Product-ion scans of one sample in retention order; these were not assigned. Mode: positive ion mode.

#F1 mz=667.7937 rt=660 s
    [667.794,999]
    [447.296,91]
    [505.338,84]
    [621.422,80]
    [438.291,74]
    [467.313,73]
    [389.254,72]
    [563.380,72]
    [409.271,68]
    [496.334,59]
    [380.250,53]
    [117.096,44]
    [525.355,39]
    [467.813,38]
    [438.793,33]
    [175.137,32]
    [409.772,30]
    [496.836,30]
    [622.425,30]
    [313.202,29]
    [186.128,27]
    [351.229,27]
    [371.244,26]
    [448.298,24]
    [554.377,24]
    [564.384,23]
    [331.213,23]
    [525.856,23]
    [157.109,21]
    [506.341,21]
    [380.752,20]
    [233.179,20]
    [157.125,20]
    [429.286,17]
    [554.877,16]
    [99.085,16]

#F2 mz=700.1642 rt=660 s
    [117.095,999]
    [697.145,977]
    [447.296,894]
    [505.339,809]
    [679.462,777]
    [563.378,748]
    [621.424,693]
    [175.137,684]
    [433.278,673]
    [438.291,665]
    [697.483,638]
    [389.253,633]
    [696.810,633]
    [665.447,595]
    [409.271,587]
    [375.237,586]
    [402.263,558]
    [491.322,539]
    [233.179,533]
    [431.282,526]
    [460.305,505]
    [157.127,504]
    [496.335,500]
    [489.324,493]
    [549.363,480]
    [607.404,470]
    [380.252,459]
    [518.345,440]
    [467.313,417]
    [115.081,396]
    [525.355,380]
    [460.808,370]
    [108.091,344]
    [186.128,339]
    [99.085,336]
    [431.787,326]

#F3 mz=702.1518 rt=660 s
    [702.151,999]
    [679.461,95]
    [505.338,94]
    [447.297,86]
    [117.095,86]
    [438.291,79]
    [433.280,78]
    [431.285,78]
    [467.312,77]
    [621.425,76]
    [402.262,76]
    [409.271,71]
    [489.324,71]
    [460.305,71]
    [389.255,67]
    [665.449,65]
    [518.350,59]
    [175.137,58]
    [549.362,56]
    [375.239,55]
    [491.323,55]
    [496.332,53]
    [607.404,53]
    [380.250,52]
    [563.378,51]
    [682.137,51]
    [186.128,48]
    [431.785,48]
    [682.464,45]
    [373.241,44]
    [371.246,44]
    [518.847,43]
    [313.203,42]
    [489.830,41]
    [547.365,40]
    [409.772,39]

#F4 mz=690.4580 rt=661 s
    [667.460,999]
    [667.793,966]
    [687.141,899]
    [687.475,771]
    [668.129,714]
    [686.807,532]
    [668.463,334]
    [687.809,298]
    [688.144,130]
    [668.797,125]
    [688.481,89]
    [117.096,79]
    [671.200,63]
    [175.137,60]
    [688.229,50]
    [505.341,50]
    [669.134,42]
    [679.464,41]

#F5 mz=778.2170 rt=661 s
    [117.096,999]
    [175.136,903]
    [774.854,738]
    [157.127,671]
    [774.523,531]
    [775.193,493]
    [99.085,410]
    [115.080,389]
    [233.179,379]
    [133.090,358]
    [438.289,358]
    [467.312,358]
    [186.129,338]
    [563.382,338]
    [775.525,337]
    [505.339,321]
    [446.289,318]
    [490.319,316]
    [447.294,312]
    [621.422,311]
    [461.292,307]
    [679.464,305]
    [767.517,305]
    [548.354,296]
    [87.050,293]
    [497.325,289]
    [519.337,289]
    [731.164,287]
    [607.405,278]
    [709.474,269]
    [737.503,264]
    [577.370,258]
    [526.346,257]
    [482.316,253]
    [667.441,248]
    [468.305,247]

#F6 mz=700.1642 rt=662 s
    [117.095,999]
    [447.295,995]
    [505.336,982]
    [679.463,918]
    [389.254,749]
    [433.278,721]
    [665.447,715]
    [431.283,708]
    [491.320,683]
    [489.323,677]
    [621.420,662]
    [175.137,646]
    [467.311,633]
    [460.305,631]
    [563.378,616]
    [438.291,597]
    [607.406,567]
    [518.347,561]
    [402.262,552]
    [409.270,550]
    [375.238,506]
    [99.085,498]
    [549.363,489]
    [233.178,484]
    [460.807,461]
    [380.251,459]
    [157.125,453]
    [697.146,440]
    [496.333,432]
    [373.239,422]
    [115.080,419]
    [666.451,352]
    [87.049,329]
    [331.211,326]
    [547.366,322]

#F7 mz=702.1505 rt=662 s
    [702.150,999]
    [460.305,107]
    [447.295,93]
    [402.262,88]
    [438.291,83]
    [431.283,82]
    [467.311,82]
    [679.460,82]
    [665.445,80]
    [409.269,77]
    [117.096,77]
    [433.279,76]
    [621.419,76]
    [505.337,73]
    [489.324,72]
    [380.249,71]
    [496.333,68]
    [607.403,66]
    [389.255,64]
    [375.238,63]
    [491.321,60]
    [563.379,60]
    [175.137,60]
    [518.346,59]
    [460.804,54]
    [547.367,54]
    [549.362,52]
    [431.782,51]
    [157.126,47]
    [373.241,44]
    [402.763,44]
    [467.814,42]
    [525.352,38]
    [99.086,37]
    [409.771,36]
    [680.464,36]

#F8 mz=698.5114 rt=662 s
    [505.337,999]
    [679.461,881]
    [117.095,868]
    [431.282,837]
    [447.295,808]
    [433.280,795]
    [460.304,779]
    [665.445,778]
    [175.137,725]
    [409.270,713]
    [563.379,713]
    [389.254,685]
    [621.418,682]
    [402.261,676]
    [467.311,675]
    [489.322,657]
    [491.321,655]
    [549.362,641]
    [607.403,640]
    [438.292,622]
    [496.334,560]
    [375.239,537]
    [518.346,471]
    [380.249,419]
    [373.243,401]
    [99.086,400]
    [313.201,396]
    [186.127,395]
    [496.833,375]
    [547.368,373]
    [525.352,355]
    [518.850,350]
    [351.228,345]
    [460.806,343]
    [402.763,342]

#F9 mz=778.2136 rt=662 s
    [117.096,999]
    [175.137,976]
    [157.127,595]
    [99.085,554]
    [621.423,496]
    [679.463,485]
    [775.190,483]
    [774.517,456]
    [774.855,450]
    [233.178,449]
    [505.339,438]
    [432.275,417]
    [447.296,401]
    [563.380,383]
    [737.508,378]
    [548.356,357]
    [115.080,355]
    [519.333,355]
    [186.128,354]
    [403.251,339]
    [461.294,318]
    [467.313,315]
    [496.332,312]
    [606.399,300]
    [438.290,298]
    [490.320,294]
    [491.324,293]
    [389.256,293]
    [431.282,292]
    [490.818,287]
    [548.857,281]
    [725.469,278]
    [87.050,270]
    [439.287,254]
    [609.385,253]
    [409.270,252]

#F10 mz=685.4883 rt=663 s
    [682.466,999]
    [682.802,591]
    [682.134,577]
    [667.459,305]
    [683.137,281]
    [447.295,266]
    [679.460,220]
    [505.337,219]
    [667.789,197]
    [621.421,194]
    [682.201,190]
    [438.290,184]
    [563.377,183]
    [389.253,169]
    [409.268,160]
    [117.095,150]
    [467.311,148]
    [496.332,147]
    [681.956,131]
    [683.469,123]
    [682.708,113]
    [175.136,112]
    [525.354,109]
    [380.250,97]
    [668.127,90]
    [233.178,87]
    [313.202,80]
    [438.795,77]
    [371.243,75]
    [467.813,74]
    [409.772,73]
    [680.467,73]
    [157.125,72]
    [496.835,71]
    [186.128,71]
    [525.853,61]

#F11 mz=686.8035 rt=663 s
    [686.804,999]
    [447.296,153]
    [667.791,143]
    [667.459,141]
    [679.460,128]
    [621.419,126]
    [505.335,126]
    [389.252,112]
    [563.378,112]
    [496.333,108]
    [438.289,106]
    [467.310,101]
    [409.272,97]
    [117.095,93]
    [380.247,85]
    [668.126,83]
    [175.137,65]
    [438.791,56]
    [233.177,55]
    [525.858,53]
    [525.355,53]
    [409.773,53]
    [467.813,53]
    [496.836,48]
    [351.227,44]
    [622.422,44]
    [680.463,43]
    [554.374,42]
    [157.125,39]
    [115.080,38]
    [313.202,38]
    [186.128,36]
    [157.109,36]
    [331.214,35]
    [371.244,34]
    [583.394,34]

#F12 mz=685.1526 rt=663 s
    [682.465,999]
    [682.132,799]
    [682.803,616]
    [447.294,483]
    [679.460,386]
    [505.337,377]
    [682.204,368]
    [409.269,349]
    [563.377,347]
    [389.252,339]
    [621.417,338]
    [117.095,332]
    [438.289,316]
    [683.135,312]
    [496.332,299]
    [380.247,257]
    [175.136,244]
    [467.311,226]
    [233.178,210]
    [681.952,208]
    [438.792,191]
    [525.354,178]
    [667.793,178]
    [680.465,173]
    [496.835,170]
    [467.813,166]
    [682.705,157]
    [667.458,155]
    [409.770,145]
    [622.425,132]
    [682.958,130]
    [115.079,127]
    [313.201,123]
    [448.297,116]
    [157.124,115]
    [554.374,110]

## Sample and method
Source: Mus musculus
Mass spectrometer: impact
Preparation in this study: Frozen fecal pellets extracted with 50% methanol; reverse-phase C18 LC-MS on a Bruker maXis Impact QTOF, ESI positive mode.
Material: feces
Health: Chagas disease (infected)
Treatment: Trypanosoma cruzi infection (CL+Luc)
Extract: 50% methanol
Infection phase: post
Method: LC-MS C18 positive ESI, maXis Impact
Time: day 14 post-infection
Latitude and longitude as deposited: 32.84 N, 117.26 W
MassIVE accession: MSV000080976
